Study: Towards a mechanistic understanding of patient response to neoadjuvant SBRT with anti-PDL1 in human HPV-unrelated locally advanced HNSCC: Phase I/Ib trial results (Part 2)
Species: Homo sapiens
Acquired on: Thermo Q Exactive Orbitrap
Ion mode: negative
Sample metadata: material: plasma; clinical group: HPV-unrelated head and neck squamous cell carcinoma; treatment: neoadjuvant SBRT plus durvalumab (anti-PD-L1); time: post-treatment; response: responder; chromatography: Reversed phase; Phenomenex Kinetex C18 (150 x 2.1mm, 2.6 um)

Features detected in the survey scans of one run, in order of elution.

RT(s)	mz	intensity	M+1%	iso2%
142	112.014	1.7e4	-	-
142	114.008	1.1e5	-	-
142	122.022	2.9e4	-	-
142	92.013	2.6e4	-	-
142	189.060	2.2e4	-	-
143	297.047	1.5e5	-	-
143	297.243	3.1e4	-	-
143	299.259	2.8e4	-	-
143	366.220	1.8e4	-	-
144	154.027	8.4e4	-	-
144	148.070	1.6e4	-	-
145	114.008	9.7e4	-	-
145	247.073	2.4e4	-	-
145	214.048	2.4e4	-	-
145	251.105	2.3e4	-	-
145	172.014	2.2e4	-	-
145	240.052	2.2e4	-	-
145	237.064	2.1e4	-	-
145	150.049	1.9e4	-	-
145	131.024	1.9e4	-	-
145	197.065	1.8e4	-	-
145	228.063	1.6e4	-	-
145	182.034	1.8e4	-	-
146	225.185	1.4e5	-	-
146	122.054	1.7e4	-	-
146	187.081	1.7e4	-	-
146	139.050	1.6e4	-	-
146	162.053	1.6e4	-	-
147	100.003	2.7e4	-	-
147	500.278	2.4e4	-	-
147	141.029	2.2e4	-	-
147	103.029	1.8e4	-	-
147	230.068	1.8e4	-	-
147	127.016	1.5e4	-	-
148	172.070	2.0e4	-	-
150	143.048	1.4e4	-	-
150	833.519	1.8e4	-	-
150	407.265	1.5e4	-	-
151	803.564	2.5e4	-	-
151	864.575	1.9e4	-	-
151	443.242	1.9e4	-	-
151	843.594	1.7e4	-	-
151	417.340	1.6e4	-	-
151	449.294	1.6e4	-	-
151	828.574	1.5e4	-	-
151	325.184	1.4e4	-	-
151	255.100	1.3e4	-	-
152	256.236	1.4e4	-	-
152	278.079	1.1e4	-	-
152	125.054	1.5e4	-	-
152	112.014	1.4e4	-	-
152	212.021	1.4e4	-	-
152	275.080	1.3e4	-	-
152	198.029	1.2e4	-	-
153	817.579	4.5e4	-	-
153	391.316	4.1e4	-	-
153	761.581	3.5e4	37	-
153	842.590	2.9e4	-	-
153	830.591	2.7e4	-	-
153	868.607	2.4e4	-	-
153	172.070	2.0e4	-	-
153	203.093	1.8e4	-	-
153	122.071	1.8e4	-	-
153	122.054	1.7e4	-	-
153	215.104	1.7e4	-	-
153	377.300	1.6e4	-	-
153	110.043	1.6e4	-	-
153	236.057	1.6e4	-	-
153	255.063	1.5e4	-	-
153	188.033	1.3e4	-	-
153	164.057	1.3e4	-	-
153	554.345	1.2e4	-	-
153	181.039	1.9e4	-	-
153	260.069	1.4e4	-	-
153	197.065	1.3e4	-	-
153	327.233	1.6e5	-	-
154	476.278	3.8e4	-	-
155	114.008	5.5e4	-	-
155	228.064	1.3e4	-	-
155	110.023	1.2e4	-	-
155	249.053	1.2e4	-	-
156	141.016	1.6e4	-	-
156	885.549	1.1e5	56	-
156	193.072	1.2e4	-	-
157	226.060	1.1e4	-	-
157	178.049	1.2e4	-	-
157	275.080	1.0e4	-	-
158	188.045	1.4e4	-	-
158	230.068	1.4e4	-	-
158	172.014	1.2e4	-	-
158	168.019	1.2e4	-	-
158	100.022	1.2e4	-	-
158	124.027	9.6e3	-	-
159	164.057	1.4e4	-	-
159	214.109	1.3e4	-	-
159	191.020	1.3e4	-	-
159	255.099	1.2e4	-	-
159	182.034	1.2e4	-	-
159	276.100	1.0e4	-	-
160	83.000	1.1e4	-	-
160	208.050	1.2e4	-	-
161	256.059	9.7e3	-	-
162	747.566	1.7e4	-	-
162	174.053	1.4e4	-	-
162	828.575	1.3e4	-	-
162	160.910	8.7e3	-	-
162	845.609	2.5e4	-	-
163	583.513	3.0e4	-	-
163	139.014	1.4e4	-	-
163	187.098	1.3e4	-	-
163	235.037	1.3e4	-	-
163	125.054	1.1e4	-	-
163	178.036	1.1e4	-	-
163	209.046	1.0e4	-	-
163	213.041	1.0e4	-	-
163	114.008	4.4e4	-	-
163	110.023	9.3e3	-	-
164	154.027	4.5e4	-	-
164	831.595	1.5e4	-	-
164	152.009	1.4e4	-	-
164	133.003	1.3e4	-	-
164	224.032	1.3e4	-	-
164	179.020	1.3e4	-	-
164	844.607	5.3e4	-	-
164	861.550	2.8e4	-	-
164	887.557	2.3e4	-	-
164	181.039	1.3e4	-	-
164	261.064	1.2e4	-	-
164	87.007	1.1e4	-	-
164	843.593	1.1e4	-	-
164	238.073	1.0e4	-	-
164	131.024	1.0e4	-	-
165	141.016	1.2e4	-	-
165	141.016	1.7e4	-	-
165	211.049	1.1e4	-	-
166	193.051	1.1e4	-	-
166	143.018	1.1e4	-	-
166	166.025	1.0e4	-	-
167	609.528	8.3e4	-	-
167	375.221	5.6e4	-	-
167	325.238	3.4e4	-	-
167	154.027	5.1e4	-	-
167	445.332	5.0e4	-	-
167	191.093	2.2e4	-	-
167	174.005	1.6e4	-	-
167	203.068	1.5e4	-	-
167	110.043	1.4e4	-	-
167	213.041	1.4e4	-	-
167	189.060	1.4e4	-	-
167	275.080	1.3e4	-	-
167	228.063	1.3e4	-	-
167	255.100	1.2e4	-	-
167	214.109	1.2e4	-	-
167	152.009	1.2e4	-	-
167	124.027	1.1e4	-	-
168	241.217	1.6e5	16	-
168	121.028	2.4e4	-	-
168	366.268	1.4e4	-	-
168	792.531	1.4e4	-	-
168	174.049	1.1e4	-	-
169	804.575	2.4e4	-	-
170	818.590	4.8e4	49	-
170	449.294	1.6e4	-	-
170	170.071	1.0e4	-	-
170	114.008	4.8e4	-	-
170	582.377	1.9e4	-	-
170	192.015	1.6e4	-	-
170	249.053	1.2e4	-	-
170	166.025	1.2e4	-	-
170	166.061	1.1e4	-	-
170	235.037	1.1e4	-	-
172	305.248	6.5e4	-	-
172	88.005	1.4e4	-	-
172	268.095	1.3e4	-	-
173	115.050	1.8e4	-	-
173	184.038	1.7e4	-	-
173	127.014	1.7e4	-	-
173	148.070	1.6e4	-	-
173	152.009	1.6e4	-	-
173	139.050	1.4e4	-	-
173	220.062	1.6e4	-	-
173	198.065	1.3e4	-	-
173	111.055	1.3e4	-	-
173	211.049	1.3e4	-	-
173	247.073	1.3e4	-	-
173	168.019	1.4e4	-	-
174	174.049	1.6e4	-	-
174	143.048	1.5e4	-	-
175	267.233	8.2e4	-	-
175	840.576	5.6e4	55	-
175	826.560	2.8e4	-	-
175	136.890	2.1e4	-	-
175	265.148	1.8e4	-	-
176	279.111	2.3e4	-	-
176	284.267	1.7e4	-	-
176	164.082	1.6e4	-	-
176	110.043	1.6e4	-	-
176	193.072	1.6e4	-	-
176	122.071	1.6e4	-	-
176	125.054	1.4e4	-	-
